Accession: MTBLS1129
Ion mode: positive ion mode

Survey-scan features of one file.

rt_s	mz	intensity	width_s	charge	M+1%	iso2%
143	493.767	8.2e3	2	2	67	-
143	475.504	6.4e3	2	-	-	-
143	475.255	5.9e3	3	2	64	-
143	114.092	5.7e3	2	-	-	-
143	236.073	5.1e3	27	-	-	-
143	633.669	4.0e3	2	-	-	-
143	281.113	6.9e3	2	-	-	-
143	532.780	6.0e3	3	2	36	-
143	126.991	4.8e3	31	-	-	-
143	682.043	3.3e3	2	-	-	-
143	339.068	2.9e3	56	-	-	-
143	279.092	7.3e3	7	-	-	-
143	532.527	6.0e3	3	2	69	-
143	218.977	4.5e3	10	-	-	-
143	658.839	3.0e3	4	2	77	-
143	710.032	2.8e3	3	3	65	-
144	509.607	6.2e3	2	3	70	-
144	507.518	3.0e3	3	2	41	-
144	459.243	5.2e3	2	2	48	-
144	456.233	3.8e3	3	2	61	-
144	692.041	3.7e3	2	3	111	-
144	304.495	3.5e3	2	-	-	-
144	301.075	2.6e3	19	-	-	-
144	522.782	6.0e3	2	2	55	-
144	412.559	5.3e3	5	2	35	-
144	564.792	4.5e3	3	2	62	-
144	565.041	3.9e3	3	-	-	-
144	341.860	3.8e3	3	-	-	-
144	342.190	3.5e3	2	3	49	-
145	261.143	9.9e3	2	-	-	-
145	521.283	7.3e3	3	1	23	46
145	590.304	6.6e3	3	1	20	-
145	118.122	6.5e3	34	-	-	-
145	239.969	6.4e3	3	-	-	-
145	590.558	4.4e3	3	-	-	-
145	276.181	4.1e3	2	-	-	-
145	507.765	3.2e3	3	-	-	-
145	439.098	3.1e3	5	-	-	-
145	347.864	2.7e3	3	3	79	-
145	360.511	2.7e3	3	3	75	-
145	241.979	2.6e3	2	-	-	-
145	384.771	4.7e3	3	2	57	-
145	390.186	3.0e3	1	-	-	-
146	420.456	6.1e3	2	-	-	-
146	560.271	4.9e3	2	-	-	-
146	558.289	3.7e3	3	-	-	-
146	274.968	3.1e3	3	-	-	-
146	558.034	3.0e3	3	2	75	-
146	820.923	2.9e3	2	2	78	-
146	462.235	2.8e3	2	-	-	-
146	461.985	2.7e3	2	-	-	-
146	321.127	3.9e3	1	-	-	-
146	667.080	3.4e3	2	-	-	-
146	533.668	3.0e3	2	-	-	-
147	686.318	7.8e3	2	1	27	-
147	362.637	5.7e3	3	2	37	-
147	366.177	3.3e3	2	-	-	-
147	533.862	3.3e3	2	-	-	-
147	300.197	3.1e3	2	-	-	-
147	529.789	1.9e4	2	2	47	-
147	155.155	1.3e4	2	-	-	-
147	504.937	1.1e4	2	-	-	-
147	505.604	4.1e3	3	-	-	-
147	571.299	3.8e3	2	3	72	-
147	316.211	1.6e4	2	1	17	-
147	272.933	7.8e3	4	-	-	-
148	418.196	2.8e3	2	-	-	-
148	420.952	9.1e3	3	-	-	-
148	821.418	7.9e3	2	2	76	-
148	430.188	3.0e3	2	2	55	-
149	560.601	1.2e4	2	3	93	-
149	420.703	9.7e3	3	2	45	-
149	573.250	3.0e3	3	3	88	-
149	658.838	2.8e3	3	2	80	-
149	216.086	2.6e3	11	-	-	-
149	555.270	2.6e3	2	3	92	-
149	301.119	1.2e4	3	1	13	-
149	477.561	7.3e3	2	-	-	-
149	274.965	3.2e3	11	-	-	-
149	384.774	2.1e4	2	2	41	-
149	768.536	3.9e3	2	1	44	-
150	517.912	6.3e3	2	3	85	-
150	174.022	6.1e3	2	-	-	-
150	757.391	5.2e3	3	2	83	-
150	268.656	4.5e3	3	-	-	-
150	388.687	4.5e3	2	2	43	-
150	571.626	4.4e3	2	3	100	-
150	760.887	3.9e3	3	2	101	-
150	282.907	3.2e3	4	-	-	-
150	195.960	2.6e3	6	-	-	-
150	520.243	6.3e3	2	3	69	-
150	760.878	4.1e3	3	2	96	-
150	222.150	2.8e3	2	-	-	-
150	388.940	2.8e3	4	-	-	-
150	271.916	2.7e3	13	-	-	-
151	198.941	1.9e4	2	-	-	-
151	188.919	1.4e4	1	-	-	-
151	318.877	1.3e4	1	-	-	-
151	88.022	1.3e4	1	-	-	-
151	231.908	1.0e4	68	-	-	-
151	120.080	9.4e3	2	-	-	-
151	280.097	8.8e3	2	-	-	-
151	100.111	7.8e3	2	-	-	-
151	216.951	4.8e3	5	-	-	-
151	77.037	4.6e3	2	-	-	-
151	275.983	2.8e3	3	-	-	-
151	585.374	1.1e4	2	1	29	-
151	272.936	8.6e3	6	-	-	-
151	257.979	6.4e3	5	-	-	-
151	176.554	5.2e3	311	-	-	-
151	293.191	4.7e3	2	-	-	-
152	392.931	5.8e3	2	-	-	-
152	540.780	3.2e3	2	-	-	-
152	126.102	3.0e3	84	-	-	-
152	523.235	8.1e3	2	3	80	-
152	392.679	7.2e3	2	2	39	-
152	765.368	5.9e3	2	2	86	-
152	202.014	5.7e3	100	-	-	-
152	616.312	2.5e3	2	-	-	-
152	396.872	3.7e3	3	3	55	-
152	282.903	2.8e3	2	-	-	-
153	264.181	3.4e3	2	-	-	-
153	560.256	2.9e3	2	3	104	-
153	588.781	3.8e3	2	-	-	-
153	588.523	3.3e3	2	2	82	-
153	344.228	1.8e4	2	1	15	-
153	365.157	5.1e3	2	1	27	-
153	147.035	3.5e3	18	-	-	-
153	154.005	3.3e3	119	-	-	-
154	585.299	2.9e3	2	-	-	-
154	346.142	2.7e3	2	-	-	-
155	653.329	4.8e3	2	1	32	-
155	450.763	1.2e4	2	2	50	-
155	628.821	5.2e3	3	2	87	-
155	218.974	4.9e3	7	-	-	-
155	472.288	4.3e3	2	2	57	-
155	195.965	2.6e3	3	-	-	-
156	272.933	8.0e3	2	-	-	-
156	564.316	4.0e3	2	-	-	-
156	386.733	3.0e3	2	2	58	-
156	246.170	1.4e4	2	-	-	-
156	583.279	3.8e3	2	-	-	-
156	771.067	1.9e4	2	-	-	-
156	578.431	1.5e4	2	-	-	-
156	792.078	1.2e4	2	3	72	-
156	660.490	1.1e4	2	-	-	-
156	578.555	1.1e4	2	-	-	-
156	679.357	1.1e4	2	-	-	-
156	993.711	8.5e3	3	-	-	-
156	924.679	7.7e3	3	-	-	-
156	661.354	7.4e3	2	-	-	-
156	924.880	7.0e3	3	-	-	-
156	679.496	6.7e3	2	-	-	-
156	594.313	6.6e3	2	-	-	-
156	925.075	5.6e3	2	-	-	-
156	578.053	5.2e3	2	-	-	-
156	715.647	4.2e3	2	-	-	-
156	791.745	4.0e3	2	1	76	-
156	932.268	3.3e3	2	-	-	-
156	666.339	3.1e3	2	-	-	-
156	715.795	3.0e3	3	-	-	-
156	578.802	2.9e3	3	-	-	-
156	924.279	2.8e3	2	-	-	-
156	932.463	2.7e3	2	-	-	-
156	827.923	2.1e4	2	3	152	-
156	828.422	2.1e4	2	-	-	-
156	661.067	2.1e4	2	-	-	-
156	710.365	2.0e4	2	-	-	-
156	679.069	1.5e4	3	-	-	-
156	621.319	1.4e4	2	-	-	-
156	621.450	1.4e4	3	-	-	-
156	679.215	1.4e4	2	-	-	-
156	578.303	1.4e4	2	-	-	-
156	661.206	1.3e4	2	-	-	-
156	709.651	1.3e4	3	1	38	-
156	710.504	1.2e4	2	-	-	-
156	578.179	1.2e4	2	2	48	-
156	621.574	1.2e4	2	-	-	-
156	678.926	1.1e4	2	-	-	-
156	621.196	1.1e4	2	2	67	-
156	791.908	9.2e3	2	3	118	-
156	993.503	8.8e3	2	-	-	-
156	827.761	8.7e3	2	-	-	-
156	770.401	8.7e3	2	1	67	-
156	993.699	8.1e3	2	-	-	-
156	834.413	7.9e3	2	3	80	-
156	828.762	7.6e3	2	-	-	-
156	993.305	6.3e3	2	1	34	-
156	782.570	6.1e3	3	3	71	-
156	715.355	6.0e3	2	-	-	-
156	594.439	6.0e3	2	-	-	-
156	993.907	5.9e3	2	-	-	-
156	777.058	5.7e3	2	-	-	-
156	782.405	5.7e3	3	3	93	-
156	661.345	5.6e3	3	-	-	-
156	671.208	5.5e3	3	-	-	-
156	834.244	5.5e3	2	3	127	-
156	670.778	5.4e3	2	-	-	-
156	257.979	5.4e3	2	-	-	-
156	715.498	5.1e3	2	-	-	-
156	749.393	5.0e3	2	-	-	-
156	776.888	4.7e3	2	3	118	-
156	594.560	4.4e3	2	-	-	-
156	594.189	4.1e3	2	2	65	-
156	678.782	4.1e3	2	1	41	-
156	715.214	4.1e3	3	-	-	-
156	749.224	4.0e3	2	3	120	-
156	621.073	3.9e3	2	-	-	-
156	621.820	3.9e3	2	-	-	-
156	994.103	3.7e3	3	-	-	-
156	950.286	3.4e3	2	-	-	-
156	666.192	3.3e3	2	-	-	-
156	666.053	3.0e3	2	-	-	-
156	671.347	3.0e3	3	-	-	-
156	529.029	3.0e3	2	-	-	-
156	587.183	2.9e3	3	-	-	-
156	749.729	2.8e3	2	-	-	-
156	925.284	2.8e3	2	-	-	-
156	695.072	2.7e3	2	-	-	-
156	642.768	2.7e3	3	-	-	-
156	798.396	2.6e3	3	-	-	-
156	562.420	2.6e3	1	-	-	-
157	827.755	7.6e3	2	-	-	-
157	670.922	6.9e3	2	-	-	-
157	448.189	6.8e3	2	3	70	-
157	671.062	6.3e3	2	-	-	-
157	642.479	5.6e3	2	-	-	-
157	642.336	4.4e3	2	-	-	-
157	642.624	4.2e3	3	-	-	-
157	587.309	3.3e3	2	-	-	-
157	950.486	3.2e3	2	-	-	-
157	562.294	2.9e3	2	-	-	-
157	670.642	2.7e3	3	-	-	-
157	950.096	2.6e3	3	-	-	-
157	671.072	6.6e3	3	-	-	-
157	373.216	4.7e3	2	2	33	-
157	693.341	4.5e3	3	2	71	-
157	177.137	3.9e3	5	-	-	-
157	745.420	6.4e3	2	1	37	-
157	392.188	4.7e3	2	-	-	-
157	171.099	2.7e3	6	-	-	-
158	574.498	1.1e4	2	-	-	-
158	574.696	8.0e3	2	-	-	-
158	574.294	6.8e3	2	-	-	-
158	574.894	4.9e3	2	-	-	-
158	718.117	3.2e3	2	-	-	-
158	717.868	4.4e3	2	-	-	-
158	383.898	3.0e3	2	-	-	-
158	218.974	4.9e3	6	-	-	-
158	236.999	4.1e3	7	-	-	-
158	320.125	3.1e3	1	-	-	-
158	677.642	3.0e3	2	-	-	-
158	677.353	2.8e3	2	-	-	-
159	246.170	1.1e4	2	-	-	-
159	677.489	2.9e3	2	-	-	-
159	274.968	2.6e3	3	-	-	-
159	190.089	6.7e3	2	-	-	-
160	371.226	1.3e4	2	1	18	-
160	593.907	8.7e3	2	-	-	-
160	362.239	4.6e3	3	1	22	-
160	409.180	3.6e3	2	-	-	-
160	601.476	3.5e3	2	-	-	-
160	601.269	3.2e3	2	-	-	-
160	282.907	3.2e3	4	-	-	-
160	495.090	2.9e3	2	-	-	-
160	728.041	2.7e3	2	-	-	-
160	255.945	1.6e4	48	-	-	-
160	594.105	7.2e3	2	-	-	-
160	593.707	5.3e3	2	-	-	-
160	362.244	4.7e3	3	-	-	-
160	594.310	4.4e3	3	-	-	-
160	495.259	3.4e3	2	-	-	-
160	386.872	2.9e3	2	-	-	-
160	667.091	1.2e4	2	-	-	-
160	667.343	1.1e4	2	-	-	-
160	599.388	6.0e3	2	-	-	-
160	594.305	4.5e3	3	-	-	-
160	667.597	4.5e3	2	-	-	-
160	278.027	2.9e3	5	-	-	-
160	742.130	2.6e3	2	2	66	-
161	699.356	9.7e3	2	2	45	-
161	272.936	7.9e3	3	-	-	-
161	666.844	7.3e3	2	-	-	-
161	257.975	5.6e3	9	-	-	-
161	687.320	2.7e3	2	2	74	-
161	699.107	6.3e3	2	2	118	-
161	850.539	2.7e3	2	-	-	-
161	215.125	1.2e4	5	-	-	-
161	377.147	4.8e3	3	1	27	-
161	599.997	4.5e3	3	3	97	-
161	336.193	4.3e3	2	-	-	-
161	627.294	3.3e3	3	2	63	-
161	617.361	1.2e4	2	1	29	-
161	450.504	1.1e4	3	-	-	-
161	450.252	1.0e4	3	2	51	-
161	450.752	5.7e3	3	-	-	-
161	605.311	3.9e3	2	2	77	-
161	328.158	3.8e3	2	-	-	-
161	543.614	3.5e3	2	-	-	-
162	450.499	9.8e3	2	-	-	-
162	829.998	2.6e3	2	-	-	-
162	147.091	1.4e4	4	1	14	-
162	787.372	7.3e3	2	2	60	-
162	766.961	7.3e3	2	-	-	-
162	830.397	6.7e3	2	-	-	-
162	957.945	5.6e3	3	-	-	-
162	330.202	5.6e3	3	-	-	-
162	830.195	5.2e3	3	1	26	-
162	630.098	4.6e3	2	-	-	-
162	793.181	4.4e3	2	-	-	-
162	767.160	4.2e3	2	-	-	-
162	792.983	3.2e3	2	-	-	-
162	638.976	3.2e3	2	-	-	-
162	686.356	3.1e3	2	2	52	-
162	629.900	3.1e3	2	-	-	-
162	207.124	3.0e3	2	-	-	-
162	688.337	2.8e3	3	-	-	-
162	948.208	2.1e4	2	2	113	-
162	758.573	1.8e4	2	-	-	-
162	759.575	1.5e4	3	-	-	-
162	948.964	1.4e4	2	-	-	-
162	766.561	1.4e4	2	-	-	-
162	766.766	1.1e4	3	-	-	-
162	766.359	9.9e3	2	1	25	-
162	947.962	8.2e3	2	-	-	-
162	279.092	7.2e3	18	-	-	-
162	793.379	6.3e3	2	-	-	-
162	830.596	6.3e3	3	-	-	-
162	793.582	4.7e3	3	-	-	-
162	957.693	4.7e3	2	2	110	-
162	787.118	4.5e3	2	2	133	-
162	441.233	4.0e3	4	1	27	-
162	830.794	3.9e3	3	-	-	-
162	766.162	3.8e3	2	-	-	-
162	774.151	3.6e3	2	-	-	-
162	763.365	3.3e3	2	-	-	-
162	630.501	3.3e3	2	-	-	-
162	763.561	2.9e3	3	-	-	-
162	504.582	2.8e3	3	3	62	-
162	991.223	2.6e3	2	2	81	-
162	638.802	2.6e3	2	3	113	-
163	958.453	3.2e3	3	-	-	-
163	793.783	2.9e3	3	-	-	-
163	640.328	4.1e3	3	2	76	-
163	282.907	3.2e3	3	-	-	-
163	755.362	2.7e3	2	-	-	-
163	749.372	1.0e4	2	-	-	-
163	749.121	6.4e3	2	2	137	-
164	516.306	5.0e3	2	2	58	-
164	218.977	4.4e3	9	-	-	-
164	736.164	4.2e3	3	-	-	-
164	640.322	3.9e3	3	2	79	-
164	736.364	3.5e3	3	-	-	-
164	195.960	2.5e3	3	-	-	-
164	272.933	8.4e3	10	-	-	-
164	491.931	6.6e3	2	3	68	-
164	735.962	3.1e3	2	-	-	-
164	278.027	3.1e3	4	-	-	-
164	302.927	3.0e3	67	-	-	-
164	403.207	2.8e3	3	-	-	-
164	255.013	2.8e3	2	-	-	-
164	610.695	2.7e3	2	3	110	-
164	458.278	2.7e3	3	-	-	-
165	478.239	5.3e3	3	2	56	-
165	478.484	4.3e3	2	-	-	-
165	400.585	4.6e3	2	3	72	-
165	415.255	8.5e3	2	1	20	-
165	538.784	7.6e3	2	2	33	-
165	538.529	5.9e3	2	2	84	-
165	694.865	3.4e3	2	2	69	-
165	263.138	3.1e3	2	-	-	-
165	241.976	2.6e3	3	-	-	-
166	343.128	9.4e3	2	-	-	-
166	343.538	5.8e3	3	3	64	-
166	688.770	3.8e3	2	2	58	-
166	89.507	3.7e3	102	-	-	-
166	274.965	2.8e3	13	-	-	-
167	397.227	6.4e3	2	2	49	-
167	882.565	5.7e3	2	1	51	-
167	441.787	9.1e3	2	2	67	-
167	611.343	2.6e3	3	2	55	-
168	245.135	5.6e3	2	-	-	-
168	164.143	2.6e3	3	-	-	-
168	462.252	2.9e3	2	-	-	-
168	301.076	2.6e3	7	-	-	-
168	443.265	5.9e3	3	3	74	-
169	279.096	6.4e3	3	-	-	-
169	218.974	4.5e3	14	-	-	-
169	273.095	5.8e3	3	-	-	-
170	481.261	1.8e4	2	1	18	-
170	459.275	3.5e3	3	-	-	-
171	282.903	3.2e3	12	-	-	-
172	565.605	1.8e4	2	3	91	-
172	434.193	3.9e3	2	-	-	-
172	433.944	3.8e3	2	-	-	-
172	595.286	2.7e3	2	-	-	-
172	469.500	5.4e3	3	2	71	-
172	594.616	5.2e3	3	-	-	-
172	549.608	2.9e3	2	-	-	-
172	578.249	2.6e3	3	-	-	-
